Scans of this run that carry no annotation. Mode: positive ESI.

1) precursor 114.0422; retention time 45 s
103.0235 999

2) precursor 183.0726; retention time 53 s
119.0544 490
123.0836 797
125.0588 423
141.9571 999
143.9635 423
148.0101 423
159.9662 461
165.0555 480
166.0850 423
181.0838 528

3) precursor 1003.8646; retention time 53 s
153.8931 351
227.0836 344
432.0362 324
454.9355 338
747.5404 324
788.9653 317
808.9642 317
830.9680 379
845.1877 338
943.9910 999

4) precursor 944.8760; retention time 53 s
217.9460 823
377.1314 803
415.8705 979
461.9797 940
495.0319 862
625.0271 979
647.4970 999
663.9634 842
690.4804 803
739.1135 862

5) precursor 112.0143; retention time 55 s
83.8769 106
110.0751 999

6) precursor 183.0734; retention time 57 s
84.0702 753
120.0424 876
123.0451 692
139.9935 830
140.0453 707
141.9619 999
145.9520 676
165.0981 784
167.0638 753
181.0778 830

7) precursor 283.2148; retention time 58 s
101.1354 999
111.0147 777
149.0459 721
149.1334 666
175.1151 833
213.1832 962
225.2340 740
243.2305 740
251.1963 833
281.1381 703

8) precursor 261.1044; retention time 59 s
95.0862 362
130.0509 392
132.1066 999
167.0381 392
176.9715 431
198.1119 353
217.0773 392
223.0440 284
242.1660 343
245.0894 519

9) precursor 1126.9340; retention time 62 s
188.0696 545
188.0945 259
189.0870 218
203.9997 218
205.0983 999
521.4891 218
729.5724 245
922.0130 681
922.1046 327
944.0045 277

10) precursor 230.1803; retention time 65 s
105.0188 568
118.0879 545
168.9883 602
171.8357 692
181.0802 602
181.1017 556
183.1144 999
185.1685 568
190.9985 625
211.0960 556

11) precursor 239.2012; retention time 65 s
144.1256 538
146.9925 461
159.0764 582
174.9860 428
177.0561 549
181.0534 560
181.0856 999
201.0147 395
223.2044 406
224.2016 461

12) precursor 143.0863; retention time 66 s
107.0858 410
108.0922 509
115.0668 420
117.0715 330
125.0982 999
128.9660 500
133.9172 320

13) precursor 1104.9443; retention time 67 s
130.0623 321
183.0994 999
205.0987 417
649.1039 382
878.9630 374
891.5703 374
913.3691 391
922.0028 469
944.0095 356
996.3697 556

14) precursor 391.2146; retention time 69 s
130.0692 368
149.0263 999
149.0533 471
225.0789 396
239.0481 443
265.2512 358
297.0345 575
329.1734 434
373.2305 434
374.2155 368

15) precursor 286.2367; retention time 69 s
98.9716 624
114.1081 999
171.1140 609
172.9936 515
175.1099 515
226.1311 702
237.2330 515
266.2537 812
267.2712 702
271.2653 702

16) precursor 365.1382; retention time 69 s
167.0767 416
188.0751 999
193.0506 416
205.1008 479
207.1074 375
236.0450 437
247.1156 468
251.0987 572
285.2848 385
293.0381 416

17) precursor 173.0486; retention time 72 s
113.9658 628
116.0703 642
121.0455 814
129.0498 714
132.0126 599
148.9732 928
153.0526 999
155.1080 585
156.0986 585
157.0948 771

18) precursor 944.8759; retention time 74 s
225.1028 524
296.9110 639
333.0376 655
546.9451 671
571.7451 557
625.9836 999
664.8005 540
719.8705 721
721.9600 540
754.4627 819

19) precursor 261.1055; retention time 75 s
132.0473 266
132.1020 999
140.9206 339
143.0645 302
152.0619 284
195.0607 220
223.0502 394
225.1178 229
244.1245 247
244.9928 321

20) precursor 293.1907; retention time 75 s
142.1234 306
158.1167 313
160.1362 999
161.1391 270
183.1028 292
201.1251 379
219.2087 277
235.0921 292
246.0469 386
277.2045 386

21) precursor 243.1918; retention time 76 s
125.0992 561
159.9691 322
171.7996 380
173.0540 335
183.0995 999
211.1312 335
215.1321 367
225.1837 329
241.0342 335
241.1825 329

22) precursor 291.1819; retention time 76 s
140.0409 528
146.1279 786
151.0795 629
160.1396 999
201.0237 539
215.9415 494
248.1150 651
261.1252 606
289.2096 965
289.2961 696

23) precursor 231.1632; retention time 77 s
118.0872 589
150.0367 316
182.0595 504
183.1285 401
187.9881 307
197.0981 290
229.0929 316
229.1168 999
229.1620 487
229.2155 324

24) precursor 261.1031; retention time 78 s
116.9598 524
132.1065 585
208.0799 536
212.2403 706
217.0690 634
243.1183 816
244.1154 999
245.0741 755
258.2740 706
261.1036 634

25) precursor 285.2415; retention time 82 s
105.0822 597
107.0828 707
136.9701 597
148.9999 524
163.0852 548
213.1892 695
225.1064 634
260.9867 622
283.1408 999
283.2681 536

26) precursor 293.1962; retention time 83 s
111.0862 473
140.1138 349
160.1363 999
164.9408 418
171.1142 349
181.0833 349
209.0829 364
222.9730 380
261.8427 325
273.2126 325

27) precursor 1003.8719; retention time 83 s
325.0844 299
709.9306 188
712.3083 193
723.1375 208
726.9048 241
790.1190 212
943.9982 999
944.9910 483
945.9747 193
955.9358 203

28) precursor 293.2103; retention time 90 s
114.1294 876
116.0638 846
132.9816 799
165.0624 784
179.0614 784
180.0695 999
247.8829 907
248.1116 830
257.1714 784
291.0995 907

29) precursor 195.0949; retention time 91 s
131.0016 670
131.0813 597
152.0154 573
152.9837 512
154.8306 597
174.9916 536
177.1227 634
178.9657 999
192.9848 865
193.1172 938

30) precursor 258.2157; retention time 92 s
104.0504 823
159.1445 901
163.0802 842
178.9710 901
195.1776 999
199.0869 862
201.1788 862
219.1970 980
239.1376 862
256.2563 842

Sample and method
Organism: Homo sapiens
MS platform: maXis
Preparation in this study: Moist swabs (50% ethanol), extracted in ethanol-water (1:1); reverse-phase C18 LC, ESI positive, Bruker maXis Impact MS/MS.
Study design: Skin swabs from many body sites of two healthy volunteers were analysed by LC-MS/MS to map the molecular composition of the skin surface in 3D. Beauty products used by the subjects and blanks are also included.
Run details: clinical group: healthy; extract: ethanol-water (1:1); method: electrospray ionization (positive), C18 reverse phase, maXis Impact; material: skin swab
Title: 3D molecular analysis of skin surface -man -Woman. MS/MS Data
